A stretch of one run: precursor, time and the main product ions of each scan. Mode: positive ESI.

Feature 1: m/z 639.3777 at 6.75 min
165.089; 1 / 170.083; 1 / 184.066; 18 / 185.069; 2 / 186.078; 1 / 199.085; 1 / 248.208; 1 / 341.297; 1 / 399.244; 1 / 459.293; 1 / 477.204; 2 / 478.204; 1 / 553.269; 4 / 639.378; 100

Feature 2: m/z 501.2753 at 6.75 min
120.962; 13 / 192.951; 14 / 194.996; 17 / 228.969; 14 / 290.923; 18 / 308.934; 15 / 341.291; 83 / 364.956; 18 / 443.237; 23 / 459.197; 17 / 461.241; 100 / 462.246; 14 / 477.205; 36 / 495.212; 21

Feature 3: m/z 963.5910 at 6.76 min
216.054; 4 / 310.295; 8 / 341.288; 95 / 342.292; 29 / 343.297; 4 / 421.250; 12 / 464.290; 30 / 465.291; 8 / 482.301; 100 / 483.303; 22 / 484.306; 5

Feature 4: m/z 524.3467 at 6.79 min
104.104; 17 / 124.996; 5 / 184.066; 100 / 185.069; 5 / 506.335; 4 / 524.346; 17

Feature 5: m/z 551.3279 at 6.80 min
98.980; 2 / 104.102; 3 / 155.003; 2 / 173.012; 2 / 184.067; 5 / 275.258; 1 / 281.996; 2 / 293.271; 1 / 367.303; 13 / 368.308; 4 / 380.299; 2 / 465.222; 3 / 506.331; 2 / 551.328; 100

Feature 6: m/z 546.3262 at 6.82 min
104.103; 29 / 121.061; 6 / 133.080; 7 / 146.977; 22 / 165.082; 7 / 177.104; 8 / 247.194; 12 / 291.217; 15 / 341.289; 23 / 342.290; 5 / 403.213; 7 / 487.256; 100 / 488.259; 29 / 546.325; 18

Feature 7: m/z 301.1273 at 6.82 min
104.104; 46 / 112.987; 28 / 124.994; 25 / 131.000; 28 / 136.926; 25 / 154.935; 33 / 162.942; 37 / 163.008; 20 / 184.068; 100 / 192.950; 46 / 198.960; 22 / 210.961; 23 / 299.332; 29 / 301.128; 34

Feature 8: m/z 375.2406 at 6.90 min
97.065; 3 / 107.083; 3 / 119.088; 3 / 153.021; 3 / 157.097; 3 / 168.091; 3 / 171.076; 3 / 188.984; 3 / 231.186; 3 / 244.053; 3 / 245.060; 5 / 249.101; 11 / 250.113; 3 / 375.242; 100

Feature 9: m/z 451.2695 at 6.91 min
112.999; 63 / 135.114; 7 / 169.023; 100 / 170.026; 4 / 187.033; 10 / 265.246; 5 / 339.281; 91 / 340.283; 20

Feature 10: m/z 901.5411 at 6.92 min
113.000; 11 / 169.025; 100 / 170.030; 6 / 187.035; 9 / 265.248; 6 / 339.285; 86 / 340.288; 21 / 433.265; 27 / 434.266; 6

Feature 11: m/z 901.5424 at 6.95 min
113.000; 10 / 169.025; 100 / 170.028; 4 / 187.037; 8 / 265.250; 7 / 339.285; 86 / 340.289; 17 / 433.264; 23 / 434.270; 7

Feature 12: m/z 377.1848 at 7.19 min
145.109; 8 / 165.094; 9 / 167.015; 7 / 171.119; 9 / 181.049; 8 / 193.946; 7 / 222.157; 7 / 229.773; 7 / 253.146; 14 / 303.861; 7 / 344.030; 9 / 375.127; 9 / 375.252; 37 / 377.186; 100

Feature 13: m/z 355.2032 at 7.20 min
107.047; 10 / 147.128; 10 / 167.048; 11 / 175.016; 100 / 185.021; 12 / 187.013; 16 / 188.021; 10 / 212.096; 14 / 231.079; 13 / 243.075; 26 / 286.123; 10 / 299.139; 22 / 331.221; 11 / 339.176; 11

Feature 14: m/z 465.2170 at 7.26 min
161.088; 3 / 165.126; 2 / 211.980; 3 / 292.290; 3 / 294.303; 11 / 309.110; 5 / 312.310; 3 / 339.209; 3 / 353.098; 6 / 379.144; 3 / 409.155; 21 / 410.165; 4 / 463.285; 4 / 465.216; 100

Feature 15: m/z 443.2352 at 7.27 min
101.059; 4 / 175.009; 83 / 181.016; 5 / 227.036; 4 / 231.068; 20 / 275.056; 25 / 331.116; 100 / 332.118; 11 / 339.208; 5 / 387.178; 14 / 388.180; 5

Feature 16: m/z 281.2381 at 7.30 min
110.859; 9 / 118.922; 10 / 121.027; 22 / 121.102; 10 / 149.019; 100 / 149.045; 9 / 150.021; 20 / 150.940; 11 / 154.936; 9 / 158.106; 9 / 177.156; 10 / 225.077; 9 / 236.121; 9 / 279.136; 9

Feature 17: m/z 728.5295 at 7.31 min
109.098; 19 / 119.084; 13 / 184.067; 10 / 255.127; 8 / 337.259; 18 / 338.266; 9 / 339.276; 100 / 340.283; 27 / 363.276; 9 / 392.277; 9 / 504.328; 12 / 505.343; 8 / 587.514; 12 / 603.532; 10

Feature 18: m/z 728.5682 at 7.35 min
105.071; 10 / 123.118; 10 / 161.135; 10 / 184.075; 30 / 265.254; 9 / 305.297; 19 / 310.315; 13 / 321.251; 9 / 337.281; 25 / 338.285; 10 / 339.295; 100 / 340.299; 42 / 390.284; 21 / 391.291; 9

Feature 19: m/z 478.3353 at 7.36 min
109.103; 26 / 121.106; 33 / 125.000; 22 / 147.084; 22 / 159.041; 28 / 163.019; 23 / 184.074; 37 / 308.335; 42 / 337.281; 39 / 339.296; 40 / 341.310; 50 / 367.282; 23 / 452.247; 23 / 478.330; 100

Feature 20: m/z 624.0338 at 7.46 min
184.075; 4 / 475.993; 4 / 477.988; 6 / 540.005; 13 / 558.018; 6 / 622.029; 100

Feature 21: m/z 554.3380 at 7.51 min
98.983; 9 / 155.009; 15 / 173.020; 15 / 369.332; 100 / 370.336; 20 / 371.339; 4 / 382.326; 10 / 383.331; 5

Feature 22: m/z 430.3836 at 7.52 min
124.999; 6 / 169.027; 5 / 311.291; 100 / 312.295; 25 / 430.382; 12

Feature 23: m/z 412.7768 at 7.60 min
94.104; 16 / 125.001; 16 / 156.968; 14 / 162.945; 19 / 163.017; 29 / 184.074; 25 / 239.972; 14 / 321.209; 72 / 322.209; 17 / 339.220; 100 / 339.268; 17 / 341.225; 14 / 357.234; 28 / 358.228; 16

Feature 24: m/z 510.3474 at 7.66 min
173.021; 4 / 216.059; 4 / 338.338; 21 / 339.340; 8 / 369.332; 100 / 370.335; 24

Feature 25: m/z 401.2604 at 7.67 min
98.961; 28 / 147.081; 23 / 163.015; 23 / 190.161; 29 / 201.173; 21 / 219.012; 22 / 295.188; 28 / 296.194; 26 / 313.200; 32 / 321.206; 21 / 329.204; 20 / 340.222; 26 / 399.303; 47 / 401.259; 100

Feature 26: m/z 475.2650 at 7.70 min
134.978; 42 / 139.075; 5 / 159.106; 4 / 209.012; 21 / 210.016; 4 / 336.929; 4 / 341.293; 37 / 342.298; 22 / 343.301; 5 / 363.162; 4 / 381.285; 8 / 438.209; 4 / 443.241; 5 / 475.265; 100

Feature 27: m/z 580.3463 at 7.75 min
52.967; 9 / 98.984; 11 / 155.009; 27 / 173.019; 19 / 238.727; 8 / 321.305; 12 / 341.300; 9 / 362.333; 8 / 395.342; 100 / 396.346; 24 / 408.338; 19 / 408.374; 12 / 475.307; 9 / 491.228; 15

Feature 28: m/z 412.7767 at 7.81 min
125.002; 18 / 137.126; 13 / 163.018; 17 / 166.065; 22 / 184.075; 32 / 319.196; 14 / 321.211; 69 / 323.223; 18 / 323.292; 13 / 337.204; 17 / 339.221; 100 / 340.220; 16 / 357.245; 15 / 395.410; 14

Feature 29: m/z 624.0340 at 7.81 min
393.972; 4 / 477.990; 5 / 540.006; 14 / 622.029; 100

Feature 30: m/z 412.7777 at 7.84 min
118.989; 16 / 125.001; 47 / 147.120; 18 / 157.034; 17 / 163.017; 30 / 184.076; 37 / 265.253; 18 / 319.195; 24 / 321.210; 100 / 322.211; 26 / 337.207; 33 / 339.224; 91 / 340.224; 20 / 357.231; 39

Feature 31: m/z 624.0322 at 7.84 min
477.988; 7 / 540.006; 14 / 558.017; 5 / 622.030; 100

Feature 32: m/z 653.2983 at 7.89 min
184.075; 100 / 299.213; 23 / 331.228; 25 / 337.025; 45 / 391.074; 39 / 393.090; 33 / 469.120; 30 / 525.175; 24 / 541.179; 29 / 579.226; 86 / 597.237; 45 / 635.283; 38 / 636.294; 22 / 653.302; 32

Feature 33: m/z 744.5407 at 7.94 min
167.143; 6 / 184.071; 100 / 185.075; 9 / 249.262; 4 / 263.231; 4 / 265.248; 6 / 306.270; 5 / 309.293; 4 / 339.283; 6 / 465.226; 7 / 478.321; 5 / 603.521; 64 / 604.527; 27 / 605.527; 7

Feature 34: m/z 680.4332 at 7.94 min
121.101; 9 / 159.050; 7 / 184.070; 100 / 185.076; 8 / 267.134; 9 / 314.270; 9 / 478.331; 7 / 498.407; 7 / 504.336; 9 / 505.338; 9 / 571.191; 7 / 622.018; 8 / 677.464; 25 / 678.474; 20

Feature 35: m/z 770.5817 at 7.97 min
184.070; 100 / 185.073; 14 / 627.518; 8 / 629.533; 12 / 630.536; 7 / 770.584; 7

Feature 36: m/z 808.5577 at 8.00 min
146.979; 19 / 184.070; 100 / 185.073; 5 / 603.518; 6 / 625.498; 12 / 626.503; 5 / 749.488; 9 / 808.558; 12

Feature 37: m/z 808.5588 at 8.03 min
124.998; 5 / 146.979; 41 / 184.070; 100 / 185.073; 8 / 603.517; 7 / 625.500; 11 / 626.505; 7 / 749.490; 12 / 750.491; 5 / 808.560; 16

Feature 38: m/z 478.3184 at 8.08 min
109.099; 33 / 112.999; 88 / 169.024; 84 / 171.068; 21 / 205.187; 22 / 251.042; 69 / 252.044; 29 / 307.103; 68 / 308.107; 23 / 339.282; 19 / 363.165; 61 / 367.313; 100 / 368.314; 21 / 475.273; 21

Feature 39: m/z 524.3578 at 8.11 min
184.071; 9 / 198.043; 6 / 313.197; 7 / 321.206; 8 / 339.210; 8 / 343.200; 7 / 352.345; 12 / 353.356; 8 / 357.212; 6 / 383.343; 100 / 384.346; 28 / 385.350; 6 / 504.334; 6 / 506.339; 6

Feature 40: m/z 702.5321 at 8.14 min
109.102; 6 / 121.101; 6 / 135.118; 6 / 184.072; 49 / 265.248; 8 / 266.280; 7 / 279.264; 8 / 313.270; 36 / 314.274; 7 / 339.284; 100 / 340.286; 16 / 364.257; 11 / 561.517; 9 / 563.531; 7

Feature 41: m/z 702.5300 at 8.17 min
95.087; 9 / 121.101; 15 / 184.072; 40 / 266.277; 8 / 279.267; 9 / 308.294; 7 / 313.270; 36 / 314.275; 12 / 339.285; 100 / 340.287; 18 / 364.257; 16 / 561.511; 9 / 562.521; 9 / 563.528; 8

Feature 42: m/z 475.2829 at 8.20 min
251.040; 100 / 252.044; 18 / 307.101; 99 / 308.105; 21 / 363.162; 86 / 364.164; 22 / 419.222; 9

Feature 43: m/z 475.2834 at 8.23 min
251.041; 100 / 252.045; 14 / 307.101; 97 / 308.104; 28 / 363.162; 88 / 364.165; 21 / 419.224; 12

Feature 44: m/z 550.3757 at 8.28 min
75.986; 6 / 98.982; 9 / 111.117; 10 / 119.084; 9 / 216.063; 8 / 337.199; 6 / 378.366; 31 / 379.374; 7 / 409.361; 100 / 409.443; 9 / 410.366; 39 / 411.371; 14 / 504.332; 8 / 509.246; 8

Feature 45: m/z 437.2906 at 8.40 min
91.057; 9 / 95.086; 8 / 112.998; 72 / 166.061; 14 / 169.024; 100 / 170.997; 14 / 181.055; 8 / 184.072; 9 / 188.016; 15 / 189.159; 9 / 198.955; 9 / 208.029; 8 / 237.190; 9 / 369.135; 10

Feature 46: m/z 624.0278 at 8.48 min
393.967; 5 / 455.985; 4 / 477.984; 8 / 540.000; 12 / 558.011; 6 / 622.023; 100

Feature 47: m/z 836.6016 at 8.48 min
125.002; 7 / 183.971; 6 / 184.073; 100 / 185.075; 13 / 213.126; 5 / 239.265; 5 / 577.510; 11 / 604.533; 7 / 652.533; 7 / 653.545; 11 / 655.557; 5 / 774.500; 5 / 819.581; 5 / 836.600; 7

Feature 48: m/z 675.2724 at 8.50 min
181.047; 3 / 184.073; 15 / 235.159; 3 / 292.293; 3 / 313.271; 3 / 329.252; 3 / 409.172; 6 / 409.304; 3 / 410.177; 4 / 412.774; 4 / 471.123; 5 / 577.517; 3 / 655.291; 3 / 675.273; 100

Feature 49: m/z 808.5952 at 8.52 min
146.986; 42 / 184.078; 100 / 185.082; 7 / 603.542; 8 / 604.546; 6 / 625.525; 18 / 626.529; 9 / 627.536; 5 / 749.517; 16 / 750.522; 7 / 808.594; 21

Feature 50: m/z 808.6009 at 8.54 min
146.987; 34 / 184.080; 100 / 185.083; 5 / 603.549; 8 / 604.554; 6 / 625.530; 20 / 626.533; 10 / 749.525; 17 / 750.524; 9 / 808.601; 25

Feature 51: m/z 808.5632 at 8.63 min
146.980; 100 / 184.071; 49 / 467.242; 5 / 603.519; 28 / 604.521; 16 / 625.501; 62 / 626.505; 26 / 627.509; 6 / 749.490; 51 / 750.493; 22 / 751.496; 7 / 808.563; 72

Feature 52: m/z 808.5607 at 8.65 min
146.980; 100 / 184.070; 40 / 467.241; 4 / 603.518; 21 / 604.521; 9 / 625.499; 58 / 626.502; 24 / 627.506; 7 / 749.487; 44 / 750.491; 22 / 751.496; 7 / 808.560; 77

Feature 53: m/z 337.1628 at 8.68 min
130.999; 58 / 140.985; 46 / 150.980; 36 / 152.995; 48 / 157.014; 37 / 167.002; 46 / 170.994; 100 / 174.988; 54 / 184.983; 54 / 185.010; 93 / 189.004; 62 / 191.002; 33 / 201.004; 35 / 225.038; 38

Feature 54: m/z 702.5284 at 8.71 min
109.100; 9 / 135.114; 12 / 184.072; 32 / 266.280; 8 / 279.264; 13 / 311.254; 7 / 313.269; 36 / 339.284; 100 / 340.287; 18 / 364.256; 11 / 365.262; 8 / 390.272; 7 / 561.512; 10 / 563.528; 9

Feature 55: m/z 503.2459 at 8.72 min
119.084; 13 / 129.069; 10 / 133.063; 19 / 156.093; 7 / 171.116; 31 / 175.013; 31 / 227.043; 52 / 257.054; 27 / 258.064; 7 / 283.105; 38 / 313.115; 100 / 314.118; 17 / 369.178; 9 / 447.181; 22

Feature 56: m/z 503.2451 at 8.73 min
119.085; 14 / 129.067; 12 / 133.065; 21 / 156.090; 8 / 171.114; 36 / 175.014; 33 / 227.043; 67 / 228.050; 15 / 239.042; 9 / 257.052; 33 / 283.104; 38 / 313.114; 100 / 314.117; 23 / 447.182; 25

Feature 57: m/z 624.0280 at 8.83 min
393.970; 4 / 477.986; 5 / 540.003; 13 / 558.012; 5 / 622.025; 100

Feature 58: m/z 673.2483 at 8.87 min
125.094; 8 / 147.118; 7 / 153.087; 9 / 184.071; 17 / 194.082; 8 / 258.068; 10 / 265.260; 14 / 305.233; 7 / 313.259; 16 / 322.208; 7 / 335.254; 8 / 442.356; 8 / 535.431; 8 / 673.245; 100

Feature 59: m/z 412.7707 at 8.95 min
96.963; 14 / 124.999; 19 / 162.948; 17 / 163.015; 15 / 184.071; 13 / 222.015; 13 / 319.189; 61 / 320.197; 39 / 321.206; 49 / 322.225; 18 / 337.200; 100 / 338.204; 18 / 339.219; 55 / 341.235; 22

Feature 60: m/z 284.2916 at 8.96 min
67.072; 12 / 116.106; 13 / 123.117; 12 / 159.141; 12 / 171.123; 16 / 173.871; 13 / 187.882; 15 / 195.180; 12 / 199.140; 13 / 202.875; 12 / 234.891; 19 / 261.888; 13 / 266.181; 12 / 284.290; 100

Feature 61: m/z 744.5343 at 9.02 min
121.103; 5 / 124.997; 11 / 135.114; 6 / 184.070; 100 / 263.228; 7 / 265.245; 6 / 267.262; 5 / 306.275; 7 / 307.277; 5 / 339.283; 8 / 603.517; 79 / 604.521; 40 / 605.529; 7 / 606.525; 7

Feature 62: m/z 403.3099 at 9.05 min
95.086; 9 / 98.982; 9 / 109.100; 9 / 115.962; 14 / 159.075; 12 / 171.135; 13 / 183.024; 10 / 272.166; 10 / 308.043; 11 / 313.202; 9 / 329.974; 10 / 383.325; 10 / 401.295; 12 / 403.309; 100

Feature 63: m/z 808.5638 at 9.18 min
146.980; 89 / 184.071; 100 / 185.072; 6 / 603.520; 23 / 604.523; 12 / 625.503; 52 / 626.507; 24 / 627.511; 6 / 749.491; 48 / 750.495; 19 / 751.497; 4 / 808.563; 59

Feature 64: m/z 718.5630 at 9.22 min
184.073; 100 / 321.207; 4 / 412.770; 5 / 577.515; 12 / 578.509; 8 / 718.560; 8

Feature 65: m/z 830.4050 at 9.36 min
146.981; 8 / 161.101; 10 / 184.072; 100 / 264.267; 13 / 505.340; 8 / 578.234; 9 / 579.225; 11 / 592.253; 21 / 649.506; 12 / 650.520; 8 / 773.492; 16 / 774.498; 13 / 812.391; 9 / 830.408; 91

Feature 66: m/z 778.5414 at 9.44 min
121.105; 16 / 146.977; 100 / 184.067; 81 / 307.289; 21 / 385.259; 30 / 386.260; 24 / 387.277; 70 / 388.277; 30 / 389.289; 18 / 504.320; 19 / 577.496; 33 / 591.509; 19 / 599.481; 51 / 723.464; 38

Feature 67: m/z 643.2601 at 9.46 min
146.105; 7 / 153.087; 9 / 161.090; 7 / 166.042; 7 / 170.991; 8 / 181.070; 7 / 184.067; 10 / 194.852; 8 / 249.099; 7 / 314.069; 8 / 378.741; 9 / 533.275; 7 / 624.307; 8 / 643.261; 100

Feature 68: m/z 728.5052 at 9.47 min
111.112; 5 / 121.093; 8 / 155.000; 6 / 184.063; 11 / 292.280; 6 / 307.281; 7 / 308.274; 5 / 337.250; 54 / 338.253; 12 / 339.265; 100 / 340.270; 18 / 390.249; 15 / 392.265; 11 / 587.497; 11

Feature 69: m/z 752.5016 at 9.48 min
91.050; 10 / 97.094; 10 / 107.080; 13 / 133.093; 12 / 146.973; 15 / 184.062; 48 / 203.167; 12 / 269.208; 12 / 294.294; 16 / 307.276; 25 / 361.247; 100 / 362.253; 22 / 392.264; 34 / 393.266; 14

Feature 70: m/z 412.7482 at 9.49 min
124.995; 28 / 155.136; 15 / 163.006; 32 / 181.010; 17 / 186.967; 17 / 198.957; 19 / 319.172; 95 / 321.185; 42 / 322.189; 16 / 323.206; 17 / 337.182; 100 / 338.187; 27 / 339.196; 33 / 340.199; 20

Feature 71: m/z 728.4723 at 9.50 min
121.088; 8 / 135.103; 9 / 149.115; 7 / 161.115; 10 / 184.055; 17 / 292.267; 10 / 337.236; 82 / 338.238; 20 / 339.251; 100 / 340.253; 30 / 390.231; 17 / 391.232; 7 / 392.247; 18 / 587.473; 13

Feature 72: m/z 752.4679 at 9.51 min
119.074; 10 / 121.087; 12 / 143.074; 9 / 145.083; 10 / 184.051; 26 / 203.158; 15 / 294.283; 10 / 307.262; 14 / 361.232; 100 / 362.234; 24 / 389.267; 9 / 392.246; 29 / 577.452; 10 / 611.467; 15

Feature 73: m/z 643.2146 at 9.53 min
313.177; 2 / 343.881; 2 / 366.371; 2 / 375.123; 3 / 377.098; 2 / 391.120; 2 / 435.130; 2 / 506.294; 3 / 621.229; 3 / 622.225; 2 / 623.240; 3 / 624.242; 2 / 636.981; 1 / 643.215; 100

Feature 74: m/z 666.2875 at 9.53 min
124.983; 5 / 161.077; 7 / 184.049; 7 / 264.243; 5 / 311.147; 6 / 362.259; 6 / 503.279; 6 / 506.321; 6 / 557.981; 6 / 565.185; 12 / 621.234; 100 / 621.955; 10 / 622.238; 46 / 623.237; 8

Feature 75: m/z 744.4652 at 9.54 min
125.118; 4 / 135.105; 5 / 146.970; 5 / 154.991; 4 / 165.145; 4 / 184.053; 100 / 263.203; 4 / 265.222; 5 / 267.236; 4 / 339.247; 6 / 601.427; 6 / 603.461; 52 / 604.461; 28 / 605.471; 8

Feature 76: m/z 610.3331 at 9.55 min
98.972; 12 / 123.108; 9 / 151.129; 11 / 154.994; 50 / 172.997; 9 / 174.007; 9 / 179.131; 8 / 184.050; 13 / 260.020; 13 / 392.341; 12 / 425.348; 100 / 426.352; 26 / 438.340; 10 / 608.374; 10

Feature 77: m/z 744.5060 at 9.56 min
95.083; 6 / 109.097; 7 / 151.141; 7 / 164.002; 6 / 184.063; 100 / 185.069; 7 / 263.227; 7 / 306.263; 5 / 337.251; 7 / 339.265; 7 / 340.264; 6 / 603.497; 43 / 604.504; 32 / 605.507; 13

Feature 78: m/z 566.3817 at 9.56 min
141.143; 6 / 154.999; 8 / 184.065; 10 / 216.051; 14 / 349.668; 6 / 394.383; 13 / 425.373; 100 / 425.439; 8 / 426.374; 38 / 427.373; 11 / 502.307; 9 / 504.318; 6 / 505.355; 6 / 506.328; 10

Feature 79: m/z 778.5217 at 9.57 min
146.974; 57 / 184.063; 100 / 294.301; 26 / 307.281; 31 / 385.252; 33 / 387.266; 79 / 388.273; 24 / 478.296; 17 / 577.482; 53 / 591.505; 33 / 599.462; 36 / 635.487; 18 / 639.527; 25 / 723.444; 55

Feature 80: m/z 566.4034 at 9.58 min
127.151; 5 / 129.092; 5 / 155.009; 5 / 173.019; 5 / 175.116; 5 / 216.057; 6 / 337.198; 6 / 394.394; 17 / 395.397; 6 / 425.388; 100 / 426.392; 32 / 427.391; 8 / 478.316; 6 / 506.354; 6

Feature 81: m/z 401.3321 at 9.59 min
107.085; 14 / 133.099; 17 / 137.133; 17 / 149.094; 15 / 157.097; 21 / 161.094; 15 / 161.132; 28 / 169.097; 15 / 201.124; 19 / 225.156; 15 / 339.217; 17 / 341.279; 17 / 383.327; 25 / 401.332; 100

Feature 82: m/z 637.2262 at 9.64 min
147.100; 9 / 239.018; 6 / 295.073; 6 / 336.983; 35 / 393.038; 40 / 394.043; 6 / 469.057; 14 / 470.064; 6 / 525.116; 42 / 526.117; 9 / 581.170; 100 / 582.174; 36 / 583.175; 8 / 637.225; 36

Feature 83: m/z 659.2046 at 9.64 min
138.044; 3 / 185.112; 2 / 353.272; 2 / 391.212; 2 / 393.047; 2 / 394.036; 2 / 507.299; 2 / 509.512; 2 / 582.176; 2 / 583.172; 2 / 584.178; 2 / 597.843; 2 / 639.234; 2 / 659.205; 100

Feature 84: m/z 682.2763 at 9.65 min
184.050; 16 / 336.983; 17 / 337.990; 14 / 393.041; 27 / 394.038; 20 / 525.112; 33 / 526.120; 44 / 527.117; 12 / 581.172; 81 / 582.172; 100 / 583.178; 49 / 637.226; 66 / 638.228; 99 / 639.233; 34

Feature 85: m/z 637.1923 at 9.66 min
147.092; 10 / 239.005; 5 / 336.965; 43 / 337.968; 5 / 393.017; 41 / 394.020; 8 / 469.034; 9 / 525.087; 39 / 526.089; 10 / 581.139; 100 / 582.142; 31 / 583.144; 6 / 637.191; 28

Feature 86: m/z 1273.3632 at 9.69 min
581.134; 36 / 582.137; 13 / 637.186; 100 / 638.189; 35 / 639.192; 7

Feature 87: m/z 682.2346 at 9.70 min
147.091; 7 / 336.960; 14 / 337.964; 9 / 393.011; 22 / 394.018; 12 / 525.083; 15 / 526.087; 25 / 581.135; 50 / 582.139; 100 / 583.139; 37 / 584.141; 8 / 637.188; 29 / 638.189; 60 / 639.191; 25

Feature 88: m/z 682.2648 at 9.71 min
336.976; 18 / 337.984; 11 / 393.030; 19 / 394.033; 16 / 395.035; 11 / 525.103; 12 / 526.107; 22 / 527.109; 10 / 581.162; 49 / 582.162; 100 / 583.166; 27 / 637.212; 31 / 638.217; 43 / 639.221; 16

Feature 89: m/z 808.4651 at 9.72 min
146.962; 26 / 184.049; 100 / 185.052; 5 / 603.450; 7 / 625.427; 19 / 626.427; 7 / 749.399; 18 / 750.403; 10 / 808.464; 21

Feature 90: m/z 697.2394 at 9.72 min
336.977; 4 / 393.032; 7 / 525.105; 8 / 581.161; 19 / 582.165; 8 / 637.213; 23 / 659.194; 100 / 660.194; 25

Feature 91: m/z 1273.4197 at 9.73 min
153.045; 13 / 184.048; 47 / 502.266; 22 / 525.101; 28 / 554.799; 16 / 581.160; 50 / 582.165; 27 / 635.358; 13 / 637.218; 100 / 638.219; 38 / 639.226; 18 / 786.487; 22 / 808.461; 18 / 814.570; 14

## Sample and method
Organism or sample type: Homo sapiens
MS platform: maXis
Study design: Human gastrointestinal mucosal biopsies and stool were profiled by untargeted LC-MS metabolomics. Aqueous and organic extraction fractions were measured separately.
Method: organic extract, maXis
Material: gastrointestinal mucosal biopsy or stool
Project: Human dataset
Accession: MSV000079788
